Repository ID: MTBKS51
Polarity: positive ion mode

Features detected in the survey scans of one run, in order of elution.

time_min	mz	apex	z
15.47	631.561	5.6e1	-
15.47	541.541	5.4e1	-
15.47	652.639	5.4e1	-
15.47	461.362	5.0e1	-
15.47	654.563	4.8e1	-
15.47	471.342	4.3e1	-
15.47	256.264	3.8e1	-
15.48	467.414	8.9e1	-
15.48	456.445	7.6e1	-
15.48	455.424	5.4e1	-
15.48	651.637	3.7e1	-
15.49	604.550	1.3e2	-
15.49	630.571	8.6e1	-
15.49	644.593	6.9e1	-
15.49	428.408	4.3e1	-
15.49	627.553	4.0e1	-
15.49	256.915	3.7e1	-
15.50	544.466	1.3e2	-
15.50	633.585	5.8e1	-
15.50	425.358	5.7e1	-
15.50	790.562	5.4e1	-
15.50	421.336	5.2e1	-
15.50	486.485	4.6e1	-
15.50	625.633	4.1e1	-
15.50	699.568	4.0e1	-
15.50	371.272	3.4e1	-
15.51	598.505	1.0e2	-
15.51	485.374	7.9e1	-
15.51	479.426	7.8e1	-
15.51	141.960	6.1e1	-
15.51	391.282	6.1e1	-
15.51	501.399	5.1e1	-
15.51	661.620	4.8e1	-
15.51	471.463	4.6e1	-
15.51	556.562	4.5e1	-
15.51	426.388	4.5e1	-
15.51	569.560	4.4e1	-
15.51	469.345	4.2e1	-
15.52	535.483	1.4e2	-
15.52	519.453	1.1e2	-
15.52	565.537	9.6e1	-
15.52	512.393	8.9e1	1
15.52	145.954	7.1e1	-
15.52	436.365	7.0e1	-
15.52	463.377	6.2e1	-
15.52	515.406	5.5e1	-
15.52	435.355	5.4e1	-
15.52	638.540	5.3e1	-
15.52	619.423	4.6e1	-
15.52	613.530	4.2e1	-
15.52	528.536	4.1e1	-
15.53	335.271	8.7e1	-
15.53	610.603	8.4e1	-
15.53	612.514	7.0e1	-
15.53	394.336	4.9e1	-
15.53	415.288	4.2e1	-
15.53	431.324	3.5e1	-
15.53	556.452	1.3e2	-
15.53	632.586	1.0e2	-
15.53	493.432	1.0e2	-
15.53	605.553	8.1e1	-
15.53	573.497	7.0e1	-
15.53	500.503	5.8e1	-
15.53	629.556	5.5e1	-
15.53	617.553	5.4e1	-
15.53	448.374	5.3e1	-
15.53	688.644	5.2e1	-
15.53	273.166	4.6e1	-
15.53	700.502	4.5e1	-
15.53	663.625	4.4e1	-
15.53	696.594	3.5e1	-
15.54	558.479	1.3e2	-
15.54	622.594	1.1e2	1
15.54	658.488	1.0e2	-
15.54	476.406	8.2e1	-
15.54	664.639	6.9e1	-
15.54	286.899	5.1e1	-
15.54	678.667	5.1e1	-
15.54	457.329	4.3e1	-
15.55	573.477	1.0e2	-
15.55	603.534	7.6e1	-
15.55	601.528	6.1e1	-
15.55	146.982	6.0e1	-
15.55	658.595	5.9e1	-
15.55	474.391	5.7e1	-
15.55	698.592	5.2e1	-
15.55	156.991	3.9e1	-
15.55	751.492	3.6e1	-
15.56	498.385	1.0e2	-
15.56	646.596	9.7e1	-
15.56	527.517	8.9e1	-
15.56	453.400	6.8e1	-
15.56	555.552	6.6e1	-
15.56	425.365	6.2e1	-
15.56	411.345	6.1e1	-
15.56	409.342	5.0e1	-
15.56	291.244	4.8e1	-
15.56	472.462	4.6e1	-
15.56	397.331	4.5e1	-
15.56	453.771	4.5e1	-
15.57	585.487	6.5e1	-
15.57	527.409	6.2e1	-
15.57	643.564	5.0e1	-
15.57	434.357	4.7e1	-
15.57	351.266	3.5e1	-
15.58	575.515	1.1e2	-
15.58	483.456	8.9e1	-
15.58	605.557	8.9e1	-
15.58	635.606	7.4e1	-
15.58	619.426	4.7e1	-
15.58	349.276	4.1e1	-
15.58	686.517	4.1e1	-
15.58	760.546	4.0e1	-
15.58	302.892	3.9e1	-
15.58	545.461	7.9e1	-
15.58	142.991	6.8e1	-
15.58	513.502	6.7e1	-
15.58	514.512	6.6e1	-
15.58	499.483	6.4e1	-
15.58	421.340	6.2e1	-
15.58	627.541	4.9e1	-
15.59	516.430	1.1e2	-
15.59	491.419	8.3e1	-
15.59	531.450	7.9e1	-
15.59	146.981	6.9e1	-
15.59	568.455	6.3e1	-
15.59	633.581	5.8e1	-
15.59	654.573	5.4e1	-
15.59	707.462	3.7e1	-
15.59	353.280	3.4e1	-
15.60	507.451	1.3e2	-
15.60	630.563	1.1e2	-
15.60	396.325	9.9e1	-
15.60	662.633	8.4e1	-
15.60	644.456	4.8e1	-
15.60	542.544	4.8e1	-
15.60	569.440	4.3e1	-
15.60	584.594	4.1e1	-
15.60	660.464	3.9e1	-
15.61	504.438	1.4e2	-
15.61	542.433	1.3e2	-
15.61	636.614	1.0e2	1
15.61	481.439	1.0e2	-
15.61	559.485	7.7e1	-
15.61	644.579	7.5e1	-
15.61	475.383	7.1e1	-
15.61	676.638	6.8e1	-
15.61	499.389	6.5e1	-
15.61	486.482	5.4e1	-
15.61	428.400	4.8e1	-
15.61	291.251	4.4e1	-
15.61	472.472	3.8e1	-
15.61	365.284	3.5e1	-
15.62	586.504	1.3e2	-
15.62	529.410	9.9e1	-
15.62	441.347	8.0e1	-
15.62	453.390	7.5e1	-
15.62	674.620	7.4e1	-
15.62	145.957	6.9e1	-
15.62	658.607	6.3e1	1
15.62	433.336	4.8e1	-
15.63	622.597	1.3e2	-
15.63	543.442	7.3e1	-
15.63	631.571	6.6e1	-
15.63	629.538	6.6e1	-
15.63	282.274	5.6e1	-
15.63	692.658	4.7e1	-
15.63	419.323	4.5e1	-
15.63	336.289	3.8e1	-
15.64	456.438	7.8e1	-
15.64	357.256	6.4e1	-
15.64	503.420	6.0e1	-
15.64	415.290	4.7e1	-
15.64	690.656	4.6e1	-
15.64	577.374	4.5e1	-
15.64	511.487	1.3e2	-
15.64	490.422	1.2e2	-
15.64	648.617	9.4e1	-
15.64	587.508	8.9e1	-
15.64	465.394	7.6e1	-
15.64	245.880	5.9e1	-
15.64	700.617	5.2e1	-
15.64	747.536	5.0e1	-
15.64	149.024	4.7e1	-
15.64	339.334	4.2e1	-
15.64	444.332	3.8e1	-
15.64	406.331	3.7e1	-
15.64	674.461	3.6e1	-
15.64	688.485	3.4e1	-
15.65	448.374	6.5e1	-
15.65	384.342	6.2e1	-
15.65	513.394	5.8e1	-
15.65	286.904	4.8e1	-
15.65	485.480	4.5e1	-
15.65	393.307	4.0e1	-
15.66	338.337	1.3e2	-
15.66	595.576	8.1e1	-
15.66	555.541	7.9e1	-
15.66	662.622	7.7e1	-
15.66	635.604	6.2e1	-
15.66	629.562	5.6e1	-
15.66	675.625	4.2e1	-
15.66	575.386	3.9e1	-
15.66	217.105	3.9e1	-
15.66	660.475	3.8e1	-
15.66	678.215	3.7e1	-
15.66	673.623	3.5e1	-
15.67	454.427	1.0e2	-
15.67	424.358	1.0e2	-
15.67	284.904	9.6e1	-
15.67	503.412	7.7e1	-
15.67	443.325	7.7e1	-
15.67	515.414	6.8e1	-
15.67	384.336	6.4e1	-
15.67	533.348	5.7e1	-
15.67	698.596	5.4e1	-
15.67	678.653	5.4e1	-
15.67	336.300	4.5e1	-
15.67	460.370	4.4e1	-
15.67	728.559	3.5e1	-
15.68	539.516	1.3e2	-
15.68	561.495	1.2e2	-
15.68	530.450	1.2e2	-
15.68	467.416	7.8e1	-
15.68	654.557	7.1e1	-
15.68	392.290	3.6e1	-
15.69	642.557	1.0e2	-
15.69	581.558	9.7e1	-
15.69	396.327	9.3e1	-
15.69	571.462	9.2e1	-
15.69	543.432	8.3e1	-
15.69	631.561	7.4e1	-
15.69	540.427	6.6e1	-
15.69	447.351	6.3e1	-
15.69	597.588	5.9e1	-
15.69	489.318	5.6e1	-
15.69	583.575	5.3e1	-
15.69	556.558	4.4e1	-
15.69	704.665	4.0e1	-
15.69	472.464	4.0e1	-
15.69	542.425	1.3e2	-
15.69	628.525	1.2e2	-
15.69	646.602	1.0e2	1
15.69	559.475	8.3e1	-
15.69	569.561	5.8e1	-
15.69	500.499	5.2e1	-
15.69	692.680	4.5e1	-
15.70	649.611	8.0e1	-
15.70	527.517	7.5e1	-
15.70	475.377	6.5e1	-
15.70	690.648	5.9e1	-
15.70	349.279	5.4e1	-
15.70	747.552	4.7e1	-
15.70	619.408	4.7e1	-
15.70	217.101	4.6e1	-
15.71	596.583	1.3e2	-
15.71	495.450	1.3e2	-
15.71	660.611	9.3e1	-
15.71	621.587	9.1e1	-
15.71	601.516	8.7e1	-
15.71	489.398	7.7e1	-
15.71	473.351	6.4e1	-
15.71	531.372	6.1e1	-
15.71	554.430	5.5e1	-
15.71	102.087	4.7e1	-
15.71	680.680	3.9e1	-
15.72	497.469	1.3e2	-
15.72	650.624	9.9e1	-
15.72	662.629	8.8e1	-
15.72	441.350	8.5e1	-
15.72	541.536	8.1e1	-
15.72	437.366	7.9e1	-
15.72	527.418	7.5e1	-
15.72	436.374	7.3e1	-
15.72	451.376	7.3e1	-
15.72	555.426	6.0e1	-
15.72	145.955	5.5e1	-
15.72	367.312	4.7e1	-
15.72	556.571	3.9e1	-
15.73	632.582	1.2e2	-
15.73	600.523	1.1e2	-
15.73	474.376	6.2e1	-
15.73	433.341	5.6e1	-
15.73	420.340	4.1e1	-
15.74	575.510	1.3e2	-
15.74	629.542	7.1e1	-
15.74	627.528	5.9e1	-
15.74	659.491	5.8e1	-
15.74	397.326	5.6e1	-
15.74	434.353	5.3e1	-
15.74	795.506	4.2e1	-
15.74	678.227	4.1e1	-
15.74	402.282	3.8e1	-
15.74	639.518	3.5e1	-
15.75	620.585	1.3e2	-
15.75	517.434	8.5e1	-
15.75	658.600	7.3e1	-
15.75	638.626	7.3e1	-
15.75	391.276	6.7e1	-
15.75	663.627	5.7e1	-
15.75	500.396	5.5e1	-
15.75	406.327	4.4e1	-
15.75	460.357	4.2e1	-
15.75	677.646	3.8e1	-
15.75	553.525	1.2e2	-
15.75	481.434	1.1e2	-
15.75	498.378	1.0e2	-
15.75	516.435	9.4e1	-
15.75	599.484	7.9e1	-
15.75	437.360	7.2e1	-
15.75	456.435	6.6e1	-
15.75	514.413	6.3e1	-
15.75	790.555	6.1e1	-
15.75	686.623	5.3e1	-
15.75	702.664	5.1e1	-
15.75	355.277	4.6e1	-
15.75	726.639	4.4e1	-
15.76	610.601	1.1e2	-
15.76	559.482	8.5e1	-
15.76	541.524	8.4e1	-
15.76	421.335	7.3e1	-
15.76	461.369	7.1e1	-
15.76	637.618	6.8e1	-
15.76	411.346	6.6e1	-
15.76	724.629	4.0e1	-
15.77	626.550	1.1e2	-
15.77	505.437	1.0e2	-
15.77	703.511	6.1e1	-
15.77	377.297	6.1e1	-
15.77	485.479	5.4e1	-
15.77	486.491	5.3e1	-
15.77	354.185	3.6e1	-
15.78	628.546	1.2e2	-
15.78	396.322	1.0e2	-
15.78	335.270	9.9e1	-
15.78	581.566	9.7e1	-
15.78	485.369	9.1e1	-
15.78	690.656	6.7e1	1
15.78	415.293	5.3e1	-
15.78	639.624	5.1e1	-
15.78	406.332	4.2e1	-
15.78	351.261	4.0e1	-
15.78	458.350	3.7e1	-
15.79	615.503	1.2e2	-
15.79	526.406	1.1e2	-
15.79	527.516	8.0e1	-
15.79	664.639	7.9e1	-
15.79	746.533	7.6e1	-
15.79	473.360	7.2e1	-
15.79	542.542	7.0e1	-
15.79	443.320	6.5e1	-
15.79	501.387	6.3e1	-
15.79	568.445	6.2e1	-
15.79	471.350	6.1e1	-
15.79	528.526	6.0e1	-
15.79	460.366	5.6e1	-
15.79	399.291	4.9e1	-
15.79	645.592	4.2e1	-
15.80	658.489	1.2e2	-
15.80	603.541	9.3e1	-
15.80	644.576	9.3e1	-
15.80	633.583	7.2e1	-
15.80	396.208	6.3e1	-
15.80	649.619	6.0e1	-
15.80	455.343	5.4e1	-
15.80	663.637	5.3e1	-
15.80	349.272	4.5e1	-
15.80	444.329	4.5e1	-
15.80	336.285	4.4e1	-
15.80	556.436	1.3e2	-
15.80	584.485	1.2e2	-
15.80	410.342	1.2e2	-
15.80	624.612	9.9e1	-
15.80	545.464	8.6e1	-
15.80	435.354	8.0e1	-
15.80	647.604	7.5e1	-
15.80	461.360	7.0e1	-
15.80	469.438	5.5e1	-
15.80	716.531	5.4e1	-
15.80	469.340	5.3e1	-
15.80	407.917	4.9e1	-
15.80	442.421	4.8e1	-
15.80	413.282	3.7e1	-
15.81	573.467	1.3e2	-
15.81	487.360	9.8e1	-
15.81	470.457	9.7e1	-
15.81	502.412	8.7e1	-
15.81	467.410	8.6e1	-
15.81	623.594	7.3e1	-
15.81	486.386	6.2e1	-
15.81	672.490	4.6e1	-
15.81	632.423	3.8e1	-
15.82	547.477	1.4e2	-
15.82	610.587	1.3e2	1
15.82	601.504	1.1e2	-
15.82	464.404	1.0e2	-
15.82	543.426	9.4e1	-
15.82	640.557	9.2e1	-
15.82	662.622	9.1e1	-
15.82	391.280	8.0e1	-
